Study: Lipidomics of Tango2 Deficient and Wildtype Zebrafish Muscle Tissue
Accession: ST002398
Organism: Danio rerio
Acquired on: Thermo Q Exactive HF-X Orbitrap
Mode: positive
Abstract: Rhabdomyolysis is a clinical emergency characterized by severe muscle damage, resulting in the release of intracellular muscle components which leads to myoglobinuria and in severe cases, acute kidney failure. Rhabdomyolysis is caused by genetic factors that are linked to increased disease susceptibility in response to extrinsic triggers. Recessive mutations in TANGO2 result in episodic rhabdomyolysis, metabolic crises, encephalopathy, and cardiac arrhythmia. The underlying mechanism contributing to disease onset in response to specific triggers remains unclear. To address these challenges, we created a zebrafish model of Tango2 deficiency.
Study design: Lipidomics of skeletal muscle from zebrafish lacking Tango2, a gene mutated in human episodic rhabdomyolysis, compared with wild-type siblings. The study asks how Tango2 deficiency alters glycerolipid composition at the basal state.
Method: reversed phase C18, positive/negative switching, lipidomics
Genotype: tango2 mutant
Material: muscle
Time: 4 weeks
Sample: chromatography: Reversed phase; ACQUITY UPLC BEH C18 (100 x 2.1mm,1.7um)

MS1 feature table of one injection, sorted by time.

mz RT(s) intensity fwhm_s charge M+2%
768.4003 206 1.8e6 23 - -
1287.5981 206 1.8e6 7 2 -
697.3615 207 4.0e7 24 1 12
1279.6133 207 3.4e7 9 1 26
525.1805 207 3.0e7 24 1 5
393.0860 207 2.3e7 15 1 -
700.3142 207 1.7e7 16 1 9
337.0236 207 1.1e7 24 1 -
1291.1325 207 8.8e6 8 1 -
682.3641 207 8.0e6 22 1 15
972.4806 207 7.5e6 9 2 -
736.4081 207 4.3e6 22 1 -
681.3445 207 3.8e6 24 - -
449.1488 207 3.3e6 11 - -
469.1183 207 3.2e6 16 - -
1296.0886 207 2.9e6 8 - -
643.3129 207 2.5e6 16 - -
1614.2392 207 1.9e6 7 2 -
1606.7545 207 1.8e6 12 - -
675.2610 208 3.3e7 22 1 11
710.3579 208 1.4e7 24 1 14
684.3392 208 1.0e7 19 1 9
1915.9122 208 8.4e6 9 1 76
695.3590 208 7.7e6 22 - -
1926.9309 208 7.4e6 9 1 73
1931.8858 208 7.2e6 9 1 68
1311.5603 208 6.7e6 11 1 44
703.3711 208 3.2e6 16 1 -
218.8886 208 3.2e6 5 - -
1278.6132 208 2.9e6 11 - -
974.9566 208 2.8e6 9 2 -
668.3486 208 2.4e6 24 - -
641.2970 208 2.3e6 17 - -
363.3105 208 2.2e6 20 - -
1611.2676 208 1.9e6 7 2 -
528.3933 210 4.0e7 20 - -
346.3334 210 1.1e7 21 1 -
1021.5916 210 3.9e6 9 1 -
1123.6517 210 3.4e6 7 1 -
339.2893 210 3.0e6 19 - -
218.8962 210 2.5e6 26 - -
739.4295 210 2.2e6 28 - -
551.3815 211 1.8e7 20 1 -
511.3889 211 9.4e6 20 1 -
548.3715 211 8.1e6 24 1 20
535.4080 211 6.3e6 9 1 -
492.3069 211 4.2e6 19 1 -
504.3449 211 3.4e6 23 - -
567.3542 211 3.3e6 12 1 -
1057.7918 211 3.3e6 7 1 -
414.3576 211 2.3e6 18 - -
1050.7490 211 2.1e6 9 - -
476.3344 211 1.8e6 9 - -
362.3266 214 1.2e7 389 - -
454.2929 214 2.5e6 19 - -
385.2927 219 6.9e6 17 1 -
487.3527 221 3.6e7 19 1 4
590.3817 221 1.7e7 22 1 6
480.3086 221 4.2e6 21 - -
379.2844 221 3.1e6 19 1 -
401.2667 221 1.8e6 18 1 -
509.3345 222 3.3e6 19 - -
486.3461 222 2.2e6 19 - -
315.3388 222 1.9e6 19 - -
480.3452 228 3.5e6 21 1 -
532.3380 229 1.8e6 16 1 -
251.0470 231 4.2e6 23 1 -
361.2929 232 3.9e6 10 1 -
309.3266 235 7.2e6 23 1 -
482.3611 238 1.2e7 19 1 5
454.3297 239 2.6e6 351 - -
643.2929 241 4.4e6 17 1 8
307.3110 244 1.7e7 20 1 -
312.3627 245 6.0e6 16 1 -
536.3718 248 3.6e6 23 1 -
358.3683 249 3.2e6 20 1 -
650.4397 251 1.9e6 26 1 -
405.3003 251 1.8e6 19 - -
411.3085 252 2.7e6 19 1 -
376.3189 259 6.7e6 22 1 -
354.3368 259 6.6e6 22 1 -
336.3262 259 5.9e6 20 1 -
360.3451 259 4.6e6 22 1 -
319.2997 259 2.9e6 22 1 -
428.3737 261 4.9e6 17 1 -
1008.4326 261 4.8e6 7 1 24
628.4998 261 2.6e6 10 1 -
369.3840 261 1.8e6 10 1 -
340.3211 267 5.3e6 13 1 -
584.4736 267 2.9e6 20 1 -
433.1546 267 1.9e6 16 1 -
799.5579 267 1.8e6 9 2 -
738.3429 268 7.5e6 10 1 13
283.2632 268 3.0e6 13 1 -
496.3765 268 2.6e6 16 1 -
430.3895 270 4.1e6 19 1 -
777.5450 270 1.9e6 9 2 -
311.2945 270 1.8e6 19 1 -
823.3197 271 3.2e6 21 1 17
540.4474 271 2.2e6 20 1 -
755.5316 272 2.4e6 10 2 -
468.2536 274 4.5e6 14 1 8
324.3262 275 3.0e6 23 1 -
733.5187 275 2.9e6 8 2 -
270.3156 277 3.3e6 19 1 -
711.5058 278 4.4e6 8 2 -
496.4211 278 2.4e6 20 - -
388.3940 278 1.9e6 10 1 -
689.4926 281 4.4e6 8 2 -
1286.6559 284 1.0e7 8 1 38
763.2907 284 5.9e6 20 1 15
667.4795 284 5.0e6 8 2 -
821.3445 284 4.4e6 20 1 -
779.2857 284 3.6e6 11 - -
801.2468 284 3.2e6 20 1 23
990.4787 284 3.1e6 13 1 24
785.2730 284 2.6e6 8 1 -
836.3430 284 2.3e6 21 1 29
546.3534 284 2.3e6 18 1 -
1316.9267 284 1.9e6 8 1 36
506.3609 284 1.9e6 18 1 -
1148.6113 285 1.3e7 13 1 30
637.3419 285 6.8e6 20 1 9
864.4113 285 2.3e6 20 1 -
810.5587 285 2.1e6 8 1 -
550.3873 286 1.1e7 18 1 -
677.5510 286 5.3e6 8 1 13
645.4664 286 4.5e6 8 2 -
659.5404 286 4.2e6 10 1 -
1272.8999 286 2.7e6 8 1 29
730.5991 286 2.1e6 8 1 -
226.1803 289 8.5e6 18 1 -
209.1538 289 6.7e6 18 1 -
623.4534 289 3.8e6 10 2 -
1228.8736 289 3.3e6 8 1 29
368.3162 289 2.2e6 19 1 -
208.1698 289 1.8e6 17 - -
228.1961 291 3.4e7 19 1 -
234.2042 291 2.7e7 36 1 -
771.6465 291 1.4e7 14 1 15
250.1990 291 1.0e7 18 1 -
210.1855 291 9.6e6 19 1 -
250.1780 291 8.1e6 38 1 -
408.3087 291 7.9e6 21 1 -
777.6548 291 7.6e6 14 1 -
227.2119 291 6.5e6 19 1 -
266.1729 291 5.6e6 36 1 -
211.1695 291 5.4e6 19 1 -
362.3037 291 5.2e6 38 - -
406.2931 291 5.0e6 18 1 -
424.2826 291 4.3e6 21 1 -
346.3294 291 3.6e6 17 1 -
271.2270 291 3.4e6 19 1 -
459.2661 291 3.3e6 17 1 -
793.6284 291 2.3e6 15 1 -
233.2033 291 2.2e6 17 - -
1184.8475 292 4.0e6 8 1 23
601.4404 293 3.4e6 8 2 -
637.3062 295 3.4e7 18 1 8
482.3246 296 5.6e6 17 1 -
363.3082 296 5.1e6 15 1 -
370.3525 296 4.9e6 15 1 -
1140.8211 296 4.3e6 10 1 21
579.4271 296 2.9e6 8 2 -
425.3265 300 1.4e7 15 1 4
1096.7946 300 4.7e6 8 1 23
431.3348 300 2.5e6 14 1 -
557.4143 300 2.2e6 8 2 -
653.3374 302 2.7e6 18 1 -
1052.7684 303 4.8e6 8 1 21
1008.7420 306 4.7e6 11 1 19
771.6465 309 1.7e7 16 1 13
244.1910 309 9.3e6 18 1 -
777.6548 309 7.3e6 16 1 13
204.1937 309 4.1e6 20 - -
793.6286 309 2.8e6 16 1 15
964.7152 310 4.6e6 11 1 18
568.4281 312 1.4e7 13 1 8
476.3653 312 3.1e6 11 1 -
459.3798 312 2.1e6 18 1 -
920.6894 314 3.8e6 20 1 20
876.6631 319 4.0e6 18 1 14
334.3107 320 3.8e6 17 1 -
317.2842 320 2.0e6 19 1 -
665.5986 323 8.3e6 74 1 11
832.6367 323 3.5e6 20 1 14
872.5813 324 9.2e6 24 1 -
701.6197 324 8.1e6 74 1 19
681.6509 324 4.6e6 74 1 12
510.3925 324 4.6e6 14 1 -
645.6299 324 3.4e6 74 1 -
384.3259 324 2.8e6 72 1 -
723.6015 324 2.6e6 29 1 13
683.6090 324 2.2e6 72 1 14
340.3941 326 9.4e6 17 1 -
538.3877 326 2.9e6 17 1 -
788.6105 327 3.7e6 19 1 -
744.5841 332 2.8e6 17 1 10
679.5669 333 3.2e6 9 1 -
661.5565 333 2.5e6 9 1 -
